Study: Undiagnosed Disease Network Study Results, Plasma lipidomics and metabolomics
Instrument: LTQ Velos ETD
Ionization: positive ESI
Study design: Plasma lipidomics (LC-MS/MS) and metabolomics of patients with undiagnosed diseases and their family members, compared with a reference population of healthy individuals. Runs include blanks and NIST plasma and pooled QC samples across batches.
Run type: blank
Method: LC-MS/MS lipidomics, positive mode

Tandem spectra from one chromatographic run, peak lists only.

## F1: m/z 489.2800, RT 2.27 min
Product m/z:
359.342,401.366,412.258,429.310,431.316,443.133,454.260,471.242,472.266,480.807
INTENSITY:
206,124,116,169,162,159,179,999,765,613

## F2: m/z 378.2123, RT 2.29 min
Product m/z:
97.075,99.073,111.131,113.153,115.049,141.067,157.070,248.114,360.294,361.263
INTENSITY:
296,473,214,386,365,213,449,333,799,999

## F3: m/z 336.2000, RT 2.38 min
Product m/z:
115.118,123.090,222.171,278.239,290.323,292.366,301.158,308.236,318.187,319.126
INTENSITY:
87,79,66,88,70,54,105,64,999,293

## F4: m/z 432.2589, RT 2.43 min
Product m/z:
99.077,111.065,113.059,123.052,171.112,302.240,355.254,381.339,397.224,415.305
INTENSITY:
45,35,40,45,37,47,37,48,123,999

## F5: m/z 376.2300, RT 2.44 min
Product m/z:
97.105,99.015,111.022,113.053,123.006,157.033,169.114,341.189,358.270,359.161
INTENSITY:
130,449,98,131,112,581,101,361,250,999

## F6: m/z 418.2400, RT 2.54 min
Product m/z:
97.016,98.983,113.108,156.996,341.148,358.140,383.240,400.484,401.199,418.242
INTENSITY:
116,140,73,143,164,92,233,255,999,222

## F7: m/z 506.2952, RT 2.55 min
Product m/z:
111.085,123.093,157.045,169.091,376.312,446.298,471.361,487.333,488.471,489.345
INTENSITY:
175,213,371,226,359,257,450,225,693,999

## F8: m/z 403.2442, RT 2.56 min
Product m/z:
123.079,197.079,218.045,245.078,261.041,283.263,284.268,343.155,347.141,385.254
INTENSITY:
243,368,244,340,250,999,370,428,250,289

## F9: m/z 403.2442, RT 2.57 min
Product m/z:
283.253,321.082,329.193,343.179,345.207,359.316,368.205,384.452,385.253,386.232
INTENSITY:
333,296,378,401,220,180,176,240,999,710

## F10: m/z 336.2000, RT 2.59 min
Product m/z:
101.140,123.085,222.174,248.180,272.945,276.152,300.352,318.159,319.183,336.204
INTENSITY:
96,70,111,189,65,182,70,730,260,999

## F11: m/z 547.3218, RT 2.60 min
Product m/z:
303.201,417.297,459.374,465.176,487.190,489.203,503.251,528.711,529.442,530.322
INTENSITY:
255,713,435,604,851,396,269,427,999,586

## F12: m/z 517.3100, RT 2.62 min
Product m/z:
255.076,327.148,387.225,429.389,435.065,443.296,457.194,459.188,499.312,500.287
INTENSITY:
570,429,999,438,936,460,625,352,618,557

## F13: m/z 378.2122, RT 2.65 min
Product m/z:
97.129,99.036,113.113,115.072,157.136,248.052,290.328,318.243,360.214,361.259
INTENSITY:
437,776,353,653,370,441,339,404,943,999

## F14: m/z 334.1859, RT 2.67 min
Product m/z:
97.041,99.123,109.125,113.093,169.088,274.200,299.168,316.216,317.138,334.189
INTENSITY:
224,152,172,115,177,176,166,410,570,999

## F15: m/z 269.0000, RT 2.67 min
Product m/z:
104.992,186.912,186.995
INTENSITY:
999,141,295

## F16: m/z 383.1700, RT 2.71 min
Product m/z:
123.026,137.061,251.112,253.074,267.112,295.173,301.088,309.102,323.162,365.156
INTENSITY:
415,528,297,991,215,522,484,256,485,999

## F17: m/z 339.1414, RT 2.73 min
Product m/z:
123.012,209.097,225.130,239.219,251.143,257.062,265.192,277.279,279.184,321.209
INTENSITY:
258,628,187,177,414,234,170,205,839,999

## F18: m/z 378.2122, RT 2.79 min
Product m/z:
97.095,99.054,101.127,113.119,115.079,123.104,141.141,157.167,360.266,361.190
INTENSITY:
310,676,228,363,508,231,285,337,995,999

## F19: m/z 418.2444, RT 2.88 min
Product m/z:
293.209,319.247,331.242,359.204,361.177,373.386,375.294,377.205,401.256,402.205
INTENSITY:
120,140,179,332,135,167,150,110,999,502

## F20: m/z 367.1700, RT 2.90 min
Product m/z:
123.059,137.096,237.157,253.150,279.216,293.172,307.151,309.171,321.301,349.257
INTENSITY:
139,127,365,150,170,131,412,165,187,999

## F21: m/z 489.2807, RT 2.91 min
Product m/z:
283.063,359.177,401.135,429.261,431.387,453.429,454.343,471.210,472.298,480.818
INTENSITY:
144,168,126,142,153,168,197,999,559,612

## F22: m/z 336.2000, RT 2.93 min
Product m/z:
97.090,113.147,222.217,248.271,276.209,278.142,300.179,301.259,318.216,319.258
INTENSITY:
114,71,118,77,98,148,111,125,999,399

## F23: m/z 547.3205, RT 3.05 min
Product m/z:
417.286,449.189,459.362,470.336,487.243,489.278,512.354,528.606,529.378,530.310
INTENSITY:
429,232,123,106,174,140,312,338,999,678

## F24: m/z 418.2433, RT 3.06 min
Product m/z:
123.100,275.193,289.159,359.284,361.286,373.267,383.310,384.284,401.242,402.225
INTENSITY:
99,100,89,179,135,124,101,130,999,567

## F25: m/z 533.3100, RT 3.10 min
Product m/z:
343.284,403.279,435.157,473.263,475.299,498.056,515.312,516.337,524.875,525.515
INTENSITY:
152,289,124,445,167,273,999,604,990,132

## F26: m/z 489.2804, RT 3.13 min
Product m/z:
359.234,401.278,429.191,431.332,443.336,445.348,454.249,471.283,472.262,480.920
INTENSITY:
225,133,197,125,175,169,226,999,741,793

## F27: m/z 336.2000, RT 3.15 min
Product m/z:
101.112,112.912,115.043,123.152,276.212,278.123,290.309,299.960,318.197,319.200
INTENSITY:
108,97,105,92,138,117,98,101,999,398

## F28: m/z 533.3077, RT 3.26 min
Product m/z:
403.214,435.150,445.249,473.195,475.272,498.320,514.741,515.392,516.307,524.884
INTENSITY:
364,226,277,567,175,366,189,999,535,896

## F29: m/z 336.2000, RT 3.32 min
Product m/z:
115.057,123.120,156.988,276.215,278.132,290.289,300.248,301.197,318.204,319.178
INTENSITY:
185,213,144,162,329,113,166,172,999,726

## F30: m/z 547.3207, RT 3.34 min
Product m/z:
417.284,449.194,459.205,487.261,489.244,511.515,512.396,515.401,529.193,530.254
INTENSITY:
284,134,173,195,234,126,208,133,999,601

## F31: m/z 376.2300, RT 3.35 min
Product m/z:
97.125,99.062,111.143,113.147,115.152,157.076,169.199,341.202,358.364,359.222
INTENSITY:
120,336,85,110,86,598,90,403,283,999

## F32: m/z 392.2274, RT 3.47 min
Product m/z:
97.096,99.048,101.081,113.070,123.083,157.108,332.331,357.172,374.305,375.218
INTENSITY:
226,394,148,382,178,383,140,485,783,999

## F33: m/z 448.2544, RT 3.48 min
Product m/z:
97.023,99.124,115.055,123.095,157.047,169.156,318.287,413.295,430.384,431.216
INTENSITY:
146,158,176,162,160,237,341,289,381,999

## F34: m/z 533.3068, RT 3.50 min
Product m/z:
255.130,403.216,445.368,473.269,475.336,489.395,498.484,515.359,516.314,524.820
INTENSITY:
146,442,177,434,182,148,163,999,653,685

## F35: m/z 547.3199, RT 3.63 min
Product m/z:
417.240,449.175,470.385,485.419,487.260,489.266,512.272,528.575,529.333,530.323
INTENSITY:
553,156,161,161,330,328,396,267,999,788

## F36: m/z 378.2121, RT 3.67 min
Product m/z:
97.031,99.106,113.040,115.109,141.049,157.094,248.107,318.185,360.281,361.135
INTENSITY:
398,667,378,282,307,579,326,287,999,896

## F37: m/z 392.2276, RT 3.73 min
Product m/z:
97.048,99.099,113.099,115.151,123.117,148.980,157.098,357.138,374.237,375.170
INTENSITY:
212,284,268,152,138,139,298,419,627,999

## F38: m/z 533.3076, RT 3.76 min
Product m/z:
403.240,435.020,445.157,473.296,475.398,498.262,514.532,515.338,516.270,524.882
INTENSITY:
423,176,191,396,225,393,217,999,830,951

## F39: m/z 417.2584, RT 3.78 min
Product m/z:
99.026,123.092,157.125,341.165,355.216,358.215,373.275,383.102,400.443,401.254
INTENSITY:
106,95,111,117,89,66,83,293,212,999

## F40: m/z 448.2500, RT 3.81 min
Product m/z:
113.101,115.031,123.125,157.025,169.089,318.142,371.211,413.181,430.364,431.193
INTENSITY:
146,178,158,153,263,416,146,348,353,999

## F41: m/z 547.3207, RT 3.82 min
Product m/z:
417.272,433.368,459.328,473.342,487.387,503.438,512.362,528.645,529.407,530.315
INTENSITY:
555,162,294,192,273,170,473,400,999,776

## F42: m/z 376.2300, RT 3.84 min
Product m/z:
97.064,99.032,113.077,115.087,123.075,157.038,299.131,341.195,358.396,359.159
INTENSITY:
132,352,118,75,96,559,99,325,221,999

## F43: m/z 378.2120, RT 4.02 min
Product m/z:
99.047,101.103,113.047,115.045,141.142,157.081,248.240,343.136,360.261,361.251
INTENSITY:
687,363,545,503,284,512,296,349,999,894

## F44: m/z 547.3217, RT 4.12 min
Product m/z:
417.287,449.277,459.324,487.236,489.331,511.381,512.257,528.710,529.408,530.263
INTENSITY:
526,168,213,399,199,168,236,356,999,797

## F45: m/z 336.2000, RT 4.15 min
Product m/z:
115.147,122.957,204.233,222.184,276.205,278.210,300.222,301.221,318.225,319.199
INTENSITY:
114,97,92,128,146,92,125,107,999,391

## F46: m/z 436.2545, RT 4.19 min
Product m/z:
99.043,115.112,123.035,157.128,373.319,376.219,401.243,417.344,418.305,419.222
INTENSITY:
310,194,237,361,237,248,390,417,999,968

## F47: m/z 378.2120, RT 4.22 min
Product m/z:
97.134,99.048,101.104,115.101,123.126,141.034,157.082,248.250,360.273,361.183
INTENSITY:
446,574,317,625,431,562,552,468,798,999

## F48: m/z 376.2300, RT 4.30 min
Product m/z:
97.057,99.050,111.048,113.094,123.064,157.067,169.106,341.163,358.379,359.196
INTENSITY:
133,365,114,130,94,538,95,419,241,999

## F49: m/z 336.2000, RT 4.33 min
Product m/z:
97.065,101.059,123.081,137.097,138.092,164.106,204.139,222.150,318.207,318.243
INTENSITY:
431,435,777,470,614,595,398,503,999,643

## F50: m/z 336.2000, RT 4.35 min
Product m/z:
97.125,115.017,204.169,222.146,278.218,300.258,301.166,318.204,319.117,336.203
INTENSITY:
100,76,79,88,75,82,112,999,313,777

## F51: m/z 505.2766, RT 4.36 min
Product m/z:
111.056,123.112,141.133,157.077,376.245,431.167,471.243,487.315,488.373,489.262
INTENSITY:
179,267,145,334,267,135,507,209,553,999

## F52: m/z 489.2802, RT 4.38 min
Product m/z:
359.262,401.277,427.239,429.284,431.416,453.360,454.255,471.246,472.255,480.905
INTENSITY:
176,138,85,238,100,197,182,999,763,635

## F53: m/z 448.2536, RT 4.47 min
Product m/z:
99.010,109.052,113.098,115.127,123.117,169.073,318.184,413.295,430.427,431.207
INTENSITY:
167,147,178,166,145,241,366,236,373,999

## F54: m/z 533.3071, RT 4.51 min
Product m/z:
403.291,445.355,473.256,489.243,497.377,498.253,515.349,516.327,521.868,524.884
INTENSITY:
334,236,440,159,174,232,999,686,164,618

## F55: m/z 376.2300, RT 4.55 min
Product m/z:
97.114,99.048,111.132,113.040,123.128,157.062,169.140,341.134,358.416,359.210
INTENSITY:
183,378,77,122,84,498,92,393,323,999

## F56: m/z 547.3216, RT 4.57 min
Product m/z:
343.271,417.325,449.199,459.368,487.365,489.246,512.334,528.732,529.422,530.310
INTENSITY:
137,461,189,189,305,308,280,396,999,731

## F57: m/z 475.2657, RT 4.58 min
Product m/z:
113.013,123.131,157.048,346.209,399.134,425.292,441.208,457.368,458.522,459.232
INTENSITY:
116,71,87,86,69,48,187,78,164,999

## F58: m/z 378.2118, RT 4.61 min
Product m/z:
99.126,111.080,113.129,115.084,123.104,141.126,157.123,248.157,360.200,361.261
INTENSITY:
817,425,441,470,359,289,551,282,999,733

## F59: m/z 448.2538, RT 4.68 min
Product m/z:
97.050,99.031,109.088,123.031,157.069,169.122,318.187,413.334,430.363,431.207
INTENSITY:
163,153,147,179,149,263,386,288,361,999

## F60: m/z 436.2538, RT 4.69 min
Product m/z:
99.047,123.020,141.149,157.040,306.233,376.248,401.191,417.283,418.298,419.203
INTENSITY:
299,206,219,467,203,217,327,475,999,763

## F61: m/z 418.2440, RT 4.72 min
Product m/z:
97.065,99.044,109.101,113.060,123.081,132.071,137.096,355.227,375.229,418.244
INTENSITY:
581,709,590,999,912,484,917,525,542,660

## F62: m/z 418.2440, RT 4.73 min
Product m/z:
319.225,331.319,359.172,361.273,373.186,375.235,383.320,384.334,401.248,402.268
INTENSITY:
72,79,219,111,156,73,107,107,999,378

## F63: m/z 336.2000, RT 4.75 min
Product m/z:
99.049,113.114,115.142,123.121,248.264,276.226,278.268,300.285,318.195,319.281
INTENSITY:
90,81,90,92,75,133,102,96,999,399

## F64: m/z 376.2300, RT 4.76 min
Product m/z:
97.051,99.052,113.016,157.061,299.224,341.178,357.279,358.406,359.208,376.232
INTENSITY:
133,411,117,516,88,396,90,342,999,196

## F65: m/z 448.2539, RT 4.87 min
Product m/z:
99.055,113.033,115.053,123.064,157.030,169.087,318.282,413.070,430.345,431.236
INTENSITY:
140,155,153,139,142,281,336,387,297,999

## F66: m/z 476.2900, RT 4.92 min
Product m/z:
113.061,123.078,157.057,346.244,399.333,416.210,441.249,457.371,458.439,459.287
INTENSITY:
68,103,71,135,72,54,199,71,199,999

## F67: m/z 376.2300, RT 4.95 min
Product m/z:
97.071,99.032,111.042,113.136,157.052,169.099,299.116,341.199,358.425,359.226
INTENSITY:
150,405,73,124,549,90,87,460,333,999

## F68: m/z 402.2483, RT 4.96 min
Product m/z:
283.299,329.137,343.015,345.227,357.250,367.346,368.157,384.348,385.271,386.193
INTENSITY:
160,876,175,166,125,121,126,138,999,677

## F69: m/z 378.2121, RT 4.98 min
Product m/z:
97.136,99.042,101.112,111.112,113.140,115.043,157.152,248.159,360.305,361.240
INTENSITY:
576,722,430,374,396,710,399,366,999,909

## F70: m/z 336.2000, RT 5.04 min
Product m/z:
97.098,115.127,248.268,276.158,290.191,300.244,301.173,308.166,318.167,319.213
INTENSITY:
140,105,122,123,139,162,122,100,999,369

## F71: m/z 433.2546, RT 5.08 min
Product m/z:
99.027,113.065,123.141,141.153,157.060,304.278,399.224,415.355,416.349,417.250
INTENSITY:
157,147,129,138,160,146,269,232,382,999

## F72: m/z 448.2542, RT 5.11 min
Product m/z:
99.053,115.107,123.053,157.061,169.085,318.234,413.251,429.482,430.381,431.250
INTENSITY:
171,172,146,150,256,417,266,156,303,999

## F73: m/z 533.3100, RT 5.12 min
Product m/z:
343.244,403.135,445.274,473.250,475.272,498.320,514.725,515.352,516.263,524.780
INTENSITY:
174,300,157,264,234,263,196,999,568,602

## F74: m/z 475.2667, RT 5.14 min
Product m/z:
113.053,123.074,157.147,329.154,346.190,399.236,441.157,457.302,458.469,459.251
INTENSITY:
98,97,73,56,145,88,237,117,232,999

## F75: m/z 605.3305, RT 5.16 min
Product m/z:
401.295,475.279,491.264,517.320,545.127,547.305,570.396,586.748,587.476,588.420
INTENSITY:
186,832,203,234,518,418,200,587,999,520

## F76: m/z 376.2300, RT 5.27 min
Product m/z:
97.101,99.050,111.107,113.126,123.112,157.055,169.066,341.216,358.329,359.195
INTENSITY:
122,356,80,116,92,602,85,411,288,999

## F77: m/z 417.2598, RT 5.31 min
Product m/z:
97.075,99.059,112.982,123.158,157.095,341.163,373.286,383.192,400.243,401.180
INTENSITY:
88,110,60,72,90,105,72,190,226,999

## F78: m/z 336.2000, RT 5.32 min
Product m/z:
101.102,115.089,123.133,222.225,248.167,276.266,290.267,300.262,318.219,319.194
INTENSITY:
160,86,102,82,73,112,102,74,999,396

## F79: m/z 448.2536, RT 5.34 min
Product m/z:
99.080,109.064,115.060,123.061,169.086,318.215,403.348,413.226,430.435,431.271
INTENSITY:
172,152,232,177,279,443,152,378,438,999

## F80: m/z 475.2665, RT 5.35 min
Product m/z:
113.037,123.097,157.087,346.197,399.135,420.215,441.235,457.419,458.343,459.284
INTENSITY:
92,74,72,163,75,109,183,100,161,999

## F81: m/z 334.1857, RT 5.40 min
Product m/z:
97.049,99.111,101.070,113.116,149.027,169.097,299.266,316.189,317.059,334.189
INTENSITY:
311,189,186,276,178,285,206,470,999,708

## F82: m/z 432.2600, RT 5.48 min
Product m/z:
99.115,113.059,123.123,157.088,302.265,355.256,397.180,413.355,414.494,415.250
INTENSITY:
53,43,47,40,70,60,129,46,140,999

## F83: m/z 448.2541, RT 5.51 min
Product m/z:
97.034,99.037,115.109,123.113,141.141,169.089,318.205,413.224,430.411,431.241
INTENSITY:
177,178,182,182,188,273,404,294,436,999

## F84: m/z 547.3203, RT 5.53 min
Product m/z:
417.231,459.328,487.382,489.342,503.333,511.290,512.231,528.555,529.402,530.287
INTENSITY:
251,151,169,105,98,107,164,141,999,600

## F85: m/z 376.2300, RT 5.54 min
Product m/z:
97.121,99.087,113.049,115.117,157.092,169.156,299.250,341.140,358.303,359.183
INTENSITY:
145,374,113,91,579,86,86,444,294,999

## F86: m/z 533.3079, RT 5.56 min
Product m/z:
403.327,445.391,473.233,475.315,489.357,497.395,498.340,515.273,516.241,524.811
INTENSITY:
235,165,397,128,131,138,135,999,592,395

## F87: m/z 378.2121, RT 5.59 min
Product m/z:
97.074,99.004,101.059,111.097,113.053,115.040,157.136,248.112,360.240,361.153
INTENSITY:
493,713,508,340,412,546,458,414,999,700

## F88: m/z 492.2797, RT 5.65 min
Product m/z:
113.062,123.050,157.092,362.196,432.255,457.259,473.328,474.352,475.281,492.276
INTENSITY:
149,190,190,418,232,258,384,999,611,939

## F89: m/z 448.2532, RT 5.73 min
Product m/z:
99.070,115.072,123.046,141.058,169.074,318.201,403.202,413.307,430.333,431.225
INTENSITY:
155,190,149,159,244,310,207,341,381,999

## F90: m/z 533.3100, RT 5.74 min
Product m/z:
403.325,445.244,473.308,475.456,487.380,498.320,514.572,515.408,516.313,524.893
INTENSITY:
276,184,406,259,180,183,199,999,531,684

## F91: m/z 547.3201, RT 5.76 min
Product m/z:
417.227,459.352,487.234,489.286,511.207,512.296,528.756,529.396,530.337,538.111
INTENSITY:
172,114,243,171,116,129,193,999,560,100

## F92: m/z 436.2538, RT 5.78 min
Product m/z:
99.059,123.104,141.174,157.136,373.238,376.301,401.245,417.409,418.374,419.269
INTENSITY:
328,168,154,285,163,176,217,374,999,667

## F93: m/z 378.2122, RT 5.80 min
Product m/z:
99.053,111.083,113.133,115.155,123.148,141.093,157.199,248.130,360.315,361.263
INTENSITY:
712,339,363,344,320,435,402,490,999,934

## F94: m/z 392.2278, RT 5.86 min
Product m/z:
99.135,109.132,113.063,123.098,157.016,329.121,357.160,373.352,374.287,375.167
INTENSITY:
245,138,275,145,266,144,238,244,798,999

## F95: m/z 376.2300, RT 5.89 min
Product m/z:
99.064,113.123,115.047,123.074,157.053,169.083,299.111,341.177,358.408,359.209
INTENSITY:
342,111,87,74,584,67,98,441,374,999

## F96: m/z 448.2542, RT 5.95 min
Product m/z:
99.076,115.059,123.098,169.091,318.266,403.325,413.248,429.378,430.406,431.216
INTENSITY:
194,215,196,320,435,210,341,217,538,999

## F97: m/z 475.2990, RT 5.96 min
Product m/z:
113.099,123.147,346.336,399.289,419.345,420.288,441.283,457.420,458.550,459.318
INTENSITY:
83,101,116,96,85,353,199,134,278,999

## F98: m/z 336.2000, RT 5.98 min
Product m/z:
115.130,123.069,131.136,248.106,276.156,278.222,301.211,308.269,318.253,319.245
INTENSITY:
123,90,83,139,111,77,106,87,999,360

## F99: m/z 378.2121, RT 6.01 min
Product m/z:
99.046,113.146,115.063,141.103,157.123,248.142,290.318,343.253,360.156,361.192
INTENSITY:
623,393,490,398,506,542,196,229,999,854

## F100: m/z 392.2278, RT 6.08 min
Product m/z:
97.048,99.136,113.049,115.023,157.087,329.195,357.227,373.280,374.305,375.198
INTENSITY:
225,258,255,178,245,150,385,346,991,999

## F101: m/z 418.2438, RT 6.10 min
Product m/z:
275.190,319.248,331.273,359.224,361.261,363.177,373.329,383.310,401.263,402.212
INTENSITY:
87,84,145,160,93,555,110,151,999,324

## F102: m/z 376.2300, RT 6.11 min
Product m/z:
97.064,99.029,113.107,115.105,123.134,157.039,341.190,357.287,358.319,359.190
INTENSITY:
116,397,115,85,109,475,377,76,294,999

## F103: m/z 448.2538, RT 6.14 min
Product m/z:
97.126,115.081,123.039,169.047,318.157,403.323,413.299,429.501,430.354,431.191
INTENSITY:
168,192,185,242,434,161,337,208,438,999

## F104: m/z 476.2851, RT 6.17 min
Product m/z:
389.280,415.414,417.146,419.268,421.262,441.295,442.324,458.339,459.302,460.293
INTENSITY:
96,122,192,119,122,105,81,110,999,378

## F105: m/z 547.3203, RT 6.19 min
Product m/z:
417.287,459.389,487.394,489.320,501.446,511.398,512.421,529.377,530.421,538.283
INTENSITY:
206,68,151,85,71,83,125,999,521,67

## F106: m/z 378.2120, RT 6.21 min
Product m/z:
97.054,99.082,101.141,111.128,115.104,141.073,157.146,248.119,360.285,361.263
INTENSITY:
417,718,340,312,587,360,605,460,999,856

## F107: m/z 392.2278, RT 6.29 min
Product m/z:
97.061,99.115,113.154,149.086,157.113,332.161,357.218,373.328,374.291,375.194
INTENSITY:
170,266,188,138,327,181,351,281,999,742

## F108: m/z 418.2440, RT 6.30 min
Product m/z:
123.141,275.159,331.369,359.183,361.287,363.235,373.368,383.321,401.370,402.323
INTENSITY:
58,56,160,165,108,637,126,99,999,246

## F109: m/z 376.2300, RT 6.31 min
Product m/z:
99.039,113.036,115.074,123.152,157.077,169.057,341.157,357.410,358.346,359.202
INTENSITY:
415,104,97,93,514,94,324,111,357,999

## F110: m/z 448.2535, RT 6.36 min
Product m/z:
99.035,115.026,141.093,169.105,318.263,403.349,413.296,429.408,430.450,431.274
INTENSITY:
204,177,223,292,357,214,371,219,608,999

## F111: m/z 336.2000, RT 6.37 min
Product m/z:
115.106,131.099,222.210,248.248,276.320,278.212,290.140,300.144,318.246,319.170
INTENSITY:
91,73,91,107,119,92,86,131,999,222

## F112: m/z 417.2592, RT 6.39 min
Product m/z:
97.058,99.055,123.060,157.036,341.170,358.195,383.184,399.361,400.428,401.232
INTENSITY:
77,132,70,103,145,75,272,57,313,999

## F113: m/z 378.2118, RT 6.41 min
Product m/z:
97.039,99.082,111.077,113.131,115.055,123.122,157.088,248.179,360.300,361.240
INTENSITY:
444,572,284,406,488,296,361,298,999,628

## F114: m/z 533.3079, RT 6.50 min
Product m/z:
403.275,445.344,473.283,475.330,497.303,498.320,514.706,515.420,516.344,524.841
INTENSITY:
155,156,409,253,186,145,217,999,433,385

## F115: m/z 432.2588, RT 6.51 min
Product m/z:
97.080,99.034,113.113,157.045,302.243,381.230,397.080,413.378,414.349,415.245
INTENSITY:
42,45,59,44,57,43,130,47,137,999

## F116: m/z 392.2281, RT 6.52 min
Product m/z:
97.118,99.099,113.082,149.008,157.039,332.079,357.260,373.312,374.295,375.128
INTENSITY:
132,274,259,203,253,161,254,258,999,805

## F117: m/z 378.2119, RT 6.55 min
Product m/z:
99.059,101.084,123.142,137.165,141.134,142.061,157.112,248.243,360.347,361.197
INTENSITY:
758,341,433,245,241,179,351,484,953,999

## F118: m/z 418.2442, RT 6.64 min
Product m/z:
123.143,331.245,359.306,361.355,363.217,373.320,377.281,383.331,401.342,402.332
INTENSITY:
65,91,130,90,146,71,70,131,999,216
